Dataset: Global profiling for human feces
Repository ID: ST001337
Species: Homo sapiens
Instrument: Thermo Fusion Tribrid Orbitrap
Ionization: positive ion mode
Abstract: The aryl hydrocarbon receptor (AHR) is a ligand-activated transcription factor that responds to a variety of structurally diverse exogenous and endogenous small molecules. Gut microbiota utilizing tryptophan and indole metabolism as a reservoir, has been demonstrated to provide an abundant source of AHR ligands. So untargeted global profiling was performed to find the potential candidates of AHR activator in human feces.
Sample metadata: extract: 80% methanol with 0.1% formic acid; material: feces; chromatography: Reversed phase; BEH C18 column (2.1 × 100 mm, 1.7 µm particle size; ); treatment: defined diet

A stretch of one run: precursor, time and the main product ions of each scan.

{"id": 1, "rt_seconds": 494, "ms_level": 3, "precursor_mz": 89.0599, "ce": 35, "ms2": [[57.7306, 88], [61.2029, 100], [66.1198, 93], [67.5822, 89], [81.1431, 90], [83.5446, 82], [84.9622, 85], [85.5620, 88]]}

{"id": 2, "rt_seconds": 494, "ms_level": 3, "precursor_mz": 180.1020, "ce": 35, "ms2": [[71.1152, 5], [99.0706, 5], [110.0961, 25], [120.0807, 100], [121.0887, 92], [134.0962, 9], [135.1059, 7], [136.1136, 6], [138.0913, 55], [148.1812, 10], [162.0926, 15], [178.2603, 17], [178.3003, 16], [180.1022, 66]]}

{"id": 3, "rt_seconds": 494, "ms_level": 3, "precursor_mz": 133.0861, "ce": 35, "ms2": [[53.2551, 100], [58.3175, 95], [61.2707, 100], [64.3490, 83], [68.2863, 86], [69.1725, 84], [72.1107, 79], [72.2391, 80], [77.5823, 84], [89.3703, 95], [91.6719, 84], [92.1524, 87], [113.5269, 79], [128.5183, 89]]}

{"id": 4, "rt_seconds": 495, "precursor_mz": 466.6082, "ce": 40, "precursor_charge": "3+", "ms2": [[73.0286, 14], [87.0443, 24], [89.0599, 100], [95.0495, 7], [99.0444, 5], [111.0444, 5], [133.0860, 32], [177.1125, 4]]}

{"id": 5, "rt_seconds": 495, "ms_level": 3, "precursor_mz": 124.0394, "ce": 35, "ms2": [[50.5283, 6], [57.9562, 5], [78.0342, 23], [78.6966, 5], [80.0495, 49], [96.0446, 14], [124.0392, 100]]}

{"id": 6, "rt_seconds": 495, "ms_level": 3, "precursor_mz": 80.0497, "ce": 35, "ms2": [[53.0388, 17], [55.1597, 2], [60.8605, 2], [63.1911, 3], [80.0496, 100]]}

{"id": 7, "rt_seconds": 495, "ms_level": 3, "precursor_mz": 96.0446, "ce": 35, "ms2": [[66.5524, 5], [66.7657, 5], [68.0498, 10], [78.0342, 18], [96.0444, 100]]}

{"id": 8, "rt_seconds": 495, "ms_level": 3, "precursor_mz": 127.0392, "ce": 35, "ms2": [[53.0386, 10], [55.0181, 7], [68.3794, 6], [89.8095, 5], [109.0284, 9], [127.0389, 100]]}

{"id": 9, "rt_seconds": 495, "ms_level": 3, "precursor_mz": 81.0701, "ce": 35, "ms2": [[53.0390, 71], [54.5190, 48], [54.6917, 54], [79.0544, 100], [79.3389, 49], [81.0703, 90]]}

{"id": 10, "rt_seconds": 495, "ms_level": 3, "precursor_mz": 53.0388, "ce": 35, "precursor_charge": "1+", "ms2": [[50.6995, 61], [51.0232, 100], [51.1160, 59], [51.1517, 53]]}

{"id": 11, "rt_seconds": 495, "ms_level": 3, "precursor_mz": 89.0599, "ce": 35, "ms2": [[58.1649, 93], [59.7326, 82], [61.2387, 80], [64.5182, 82], [68.6317, 94], [69.9489, 85], [71.9047, 88], [72.5652, 93], [73.4418, 81], [75.6134, 100], [77.2583, 90], [78.5409, 93], [78.6609, 83], [85.3365, 98]]}

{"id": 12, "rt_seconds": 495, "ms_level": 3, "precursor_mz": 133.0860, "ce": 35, "ms2": [[70.7416, 100], [128.3156, 83]]}

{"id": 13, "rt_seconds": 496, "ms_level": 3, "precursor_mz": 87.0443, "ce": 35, "ms2": [[51.0038, 100], [60.1532, 98]]}

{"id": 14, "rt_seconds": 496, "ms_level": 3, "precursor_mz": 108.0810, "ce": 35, "ms2": [[53.0390, 5], [65.0387, 23], [67.0544, 25], [79.0547, 18], [81.0704, 10], [91.0542, 4], [93.0573, 43], [108.0809, 100]]}

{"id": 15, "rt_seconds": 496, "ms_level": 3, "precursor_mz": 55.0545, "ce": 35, "ms2": [[51.0233, 100], [52.0202, 81], [52.0883, 91]]}

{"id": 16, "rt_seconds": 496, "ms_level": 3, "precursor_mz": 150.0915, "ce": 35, "ms2": [[55.0181, 10], [107.0730, 9], [108.0809, 100], [122.0964, 7], [150.0913, 77]]}

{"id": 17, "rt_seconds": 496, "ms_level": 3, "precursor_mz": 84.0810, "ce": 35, "ms2": [[55.0546, 8], [56.0497, 41], [69.0569, 3], [80.5885, 3], [82.0660, 7], [84.0809, 100]]}

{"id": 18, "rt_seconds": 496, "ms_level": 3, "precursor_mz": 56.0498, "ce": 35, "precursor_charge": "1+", "ms2": [[50.3336, 100], [50.5197, 90], [50.7627, 70]]}

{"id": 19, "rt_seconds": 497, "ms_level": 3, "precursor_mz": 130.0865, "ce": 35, "ms2": [[50.5866, 100], [59.0195, 90], [80.1012, 99]]}

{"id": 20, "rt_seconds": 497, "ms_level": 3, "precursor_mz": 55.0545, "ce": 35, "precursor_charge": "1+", "ms2": [[53.3068, 100]]}

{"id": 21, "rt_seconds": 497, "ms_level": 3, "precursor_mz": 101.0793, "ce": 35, "ms2": [[59.6825, 100], [65.0919, 99]]}

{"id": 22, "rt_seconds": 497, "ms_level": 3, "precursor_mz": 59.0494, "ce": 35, "ms2": [[50.7507, 100], [55.2974, 95], [56.2626, 88], [57.0234, 94]]}

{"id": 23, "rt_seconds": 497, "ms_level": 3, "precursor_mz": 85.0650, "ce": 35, "ms2": [[51.1564, 86], [54.1614, 80], [54.4920, 81], [56.2494, 80], [59.3861, 80], [59.4364, 79], [60.2687, 78], [61.3255, 100], [63.1516, 83], [63.4925, 82], [74.3578, 87], [78.8161, 92], [81.3340, 78], [82.8143, 83]]}

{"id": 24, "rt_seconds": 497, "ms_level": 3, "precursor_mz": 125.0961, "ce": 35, "ms2": [[74.1117, 87], [81.6811, 100], [82.2408, 98], [102.5315, 90]]}

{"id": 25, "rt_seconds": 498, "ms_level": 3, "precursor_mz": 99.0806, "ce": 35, "ms2": [[55.7698, 91], [58.0861, 79], [59.4965, 82], [66.1412, 81], [66.2084, 85], [71.2993, 84], [73.1474, 88], [79.1567, 85], [83.2211, 81], [90.3493, 82], [90.5856, 92], [92.8634, 84], [94.3627, 100], [95.9642, 84]]}

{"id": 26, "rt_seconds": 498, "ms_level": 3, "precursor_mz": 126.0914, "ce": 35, "ms2": [[63.1599, 100], [78.6358, 88]]}

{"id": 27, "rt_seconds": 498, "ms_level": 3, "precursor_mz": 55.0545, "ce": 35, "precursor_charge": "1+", "ms2": [[51.0233, 100]]}

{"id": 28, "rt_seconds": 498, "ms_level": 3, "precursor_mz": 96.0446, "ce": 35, "ms2": [[51.8040, 12], [78.0343, 46], [96.0448, 100]]}

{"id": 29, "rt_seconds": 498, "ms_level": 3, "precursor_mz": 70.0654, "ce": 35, "ms2": [[61.5765, 7], [70.0653, 100]]}

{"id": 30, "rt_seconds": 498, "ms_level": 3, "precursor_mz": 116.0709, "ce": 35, "ms2": [[70.3854, 86], [76.1648, 100], [78.5344, 97], [86.8081, 93]]}
